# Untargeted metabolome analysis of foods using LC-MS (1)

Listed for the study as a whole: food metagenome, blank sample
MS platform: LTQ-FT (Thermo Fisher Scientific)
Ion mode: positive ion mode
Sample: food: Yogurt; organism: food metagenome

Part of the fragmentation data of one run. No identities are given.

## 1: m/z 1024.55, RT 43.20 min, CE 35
1006.709 <356>
1005.744 <1000>
990.753 <435>
915.508 <452>

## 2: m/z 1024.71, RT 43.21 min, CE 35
1999.302 <385>
1998.585 <261>
1992.447 <260>
1988.076 <1000>
1978.216 <240>
1976.866 <371>
1966.495 <170>
1955.618 <384>
1952.597 <542>
1951.389 <284>
1939.347 <244>
1926.066 <246>
1923.751 <231>
1919.990 <249>

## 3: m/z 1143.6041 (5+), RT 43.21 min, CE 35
1963.410 <58>
1953.060 <81>
1486.316 <727>
1485.573 <53>
1453.901 <108>
1373.181 <164>
1292.547 <92>
1291.822 <65>
1266.275 <72>
1259.755 <74>
1213.606 <50>
1115.042 <991>
1099.597 <58>
1098.599 <1000>

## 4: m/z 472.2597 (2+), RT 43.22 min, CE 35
812.400 <1000>
795.394 <179>
794.509 <173>
699.341 <110>
602.364 <81>
585.228 <124>
463.269 <129>
456.208 <51>
454.957 <275>
454.228 <196>
446.113 <50>
440.802 <68>
406.660 <182>
392.605 <59>

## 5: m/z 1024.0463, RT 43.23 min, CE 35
1006.297 <1000>
636.239 <798>

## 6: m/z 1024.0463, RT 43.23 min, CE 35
925.646 <783>
916.839 <1000>

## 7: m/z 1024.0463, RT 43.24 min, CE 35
963.498 <1000>

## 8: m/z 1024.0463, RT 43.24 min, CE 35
988.259 <1000>
949.811 <532>
899.647 <341>
871.992 <178>

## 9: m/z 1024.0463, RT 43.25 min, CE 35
991.167 <214>
990.313 <74>
988.223 <1000>
985.368 <165>
972.195 <71>
971.144 <759>
903.915 <172>
654.416 <126>
653.481 <403>
618.221 <79>

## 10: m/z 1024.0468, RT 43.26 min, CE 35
1998.379 <117>
1996.685 <115>
1989.603 <137>
1988.837 <82>
1986.177 <526>
1979.869 <88>
1977.774 <77>
1976.564 <102>
1971.995 <445>
1969.359 <75>
1965.275 <281>
1958.947 <1000>
1902.891 <62>
1897.352 <49>

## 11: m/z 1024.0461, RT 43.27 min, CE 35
988.051 <1000>
949.527 <662>
925.747 <394>
903.865 <528>

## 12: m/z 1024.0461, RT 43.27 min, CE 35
1999.651 <156>
1995.876 <534>
1994.954 <164>
1992.148 <326>
1991.126 <379>
1986.230 <172>
1981.021 <172>
1979.273 <1000>
1969.357 <273>
1966.856 <601>
1949.028 <269>
1946.648 <209>
1901.910 <256>
1776.970 <298>

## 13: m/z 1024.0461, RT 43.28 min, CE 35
988.240 <1000>
971.444 <216>
925.854 <127>
653.506 <117>

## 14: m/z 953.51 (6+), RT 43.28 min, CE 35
1998.970 <218>
1997.453 <217>
1996.367 <468>
1995.258 <268>
1993.610 <742>
1992.432 <322>
1990.859 <1000>
1985.372 <870>
1978.651 <326>
1969.790 <647>
1943.076 <195>
1924.752 <203>
1923.865 <244>
1918.314 <582>

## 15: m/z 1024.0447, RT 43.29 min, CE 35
1998.334 <419>
1995.824 <236>
1994.588 <417>
1993.623 <523>
1987.482 <184>
1985.474 <854>
1974.335 <267>
1971.106 <175>
1964.437 <600>
1955.998 <722>
1949.682 <1000>
1940.531 <176>
1930.079 <385>
1865.112 <218>

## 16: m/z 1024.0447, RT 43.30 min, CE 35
991.581 <216>
988.159 <1000>
979.018 <226>
974.733 <185>
971.217 <514>
653.483 <382>

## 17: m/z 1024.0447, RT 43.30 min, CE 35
989.090 <135>
988.212 <1000>
985.469 <160>
979.250 <111>
971.211 <431>
850.111 <86>
792.831 <93>
653.286 <221>
635.435 <155>

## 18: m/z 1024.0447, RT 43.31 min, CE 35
1995.865 <202>
1993.095 <795>
1988.579 <309>
1986.977 <1000>
1980.070 <183>
1975.986 <172>
1968.102 <216>
1966.063 <128>
1943.214 <179>
1940.983 <144>
1938.178 <151>
1922.458 <357>
1895.069 <290>
1852.033 <701>

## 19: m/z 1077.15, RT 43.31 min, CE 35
1041.293 <283>
1030.243 <473>
1008.365 <321>
1002.948 <562>
988.008 <468>
984.805 <1000>
925.861 <357>
906.018 <744>
871.619 <269>

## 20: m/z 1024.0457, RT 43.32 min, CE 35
988.286 <1000>
985.156 <156>
979.564 <72>
971.948 <85>
971.198 <250>
967.520 <62>
954.035 <60>
653.366 <206>

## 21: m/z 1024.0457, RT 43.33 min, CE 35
988.464 <455>
987.695 <1000>
974.935 <406>

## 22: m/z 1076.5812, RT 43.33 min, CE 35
1005.020 <610>
931.399 <1000>
924.910 <462>
837.190 <558>

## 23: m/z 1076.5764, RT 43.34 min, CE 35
1031.667 <378>
1004.810 <116>
1003.005 <263>
988.208 <612>
984.850 <1000>
970.201 <118>
906.165 <235>
871.560 <274>
865.583 <163>
708.584 <137>

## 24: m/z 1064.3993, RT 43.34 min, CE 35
1042.046 <1000>
1041.427 <823>
1021.594 <395>
1019.345 <346>
1011.704 <697>
901.526 <311>
807.518 <476>

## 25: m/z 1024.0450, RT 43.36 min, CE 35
861.804 <1000>

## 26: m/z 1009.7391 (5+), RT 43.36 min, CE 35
1994.375 <484>
1993.158 <241>
1991.994 <844>
1990.427 <572>
1987.569 <830>
1974.087 <228>
1961.335 <354>
1960.481 <324>
1954.332 <296>
1942.820 <420>
1940.647 <1000>
1939.062 <282>
1913.518 <215>
1906.132 <357>

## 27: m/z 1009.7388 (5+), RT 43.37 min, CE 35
1999.918 <285>
1997.906 <1000>
1996.682 <187>
1995.934 <153>
1992.770 <275>
1985.887 <224>
1984.318 <172>
1983.020 <854>
1966.711 <203>
1959.626 <130>
1936.990 <230>
1926.135 <168>
1923.411 <188>
1921.783 <130>

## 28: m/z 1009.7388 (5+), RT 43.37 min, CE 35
1992.429 <406>
1982.633 <1000>
1973.575 <173>
1413.171 <305>
1326.589 <566>
1288.843 <320>
1215.926 <741>
1183.794 <935>
1166.142 <220>
1120.878 <200>
1069.527 <190>
1060.262 <218>
995.194 <462>
967.009 <618>

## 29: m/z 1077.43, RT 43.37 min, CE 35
1031.916 <202>
1008.251 <172>
1005.325 <350>
1003.059 <144>
999.669 <137>
997.128 <111>
988.681 <265>
988.062 <341>
985.712 <154>
984.953 <1000>
979.731 <108>
931.729 <114>
906.236 <359>
871.810 <430>

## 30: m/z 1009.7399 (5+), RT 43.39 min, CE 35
1996.266 <130>
1991.995 <220>
1990.026 <131>
1987.564 <1000>
1986.514 <182>
1985.700 <108>
1984.455 <150>
1983.458 <161>
1979.410 <360>
1975.499 <510>
1973.345 <105>
1955.001 <103>
1945.070 <145>
1915.418 <659>
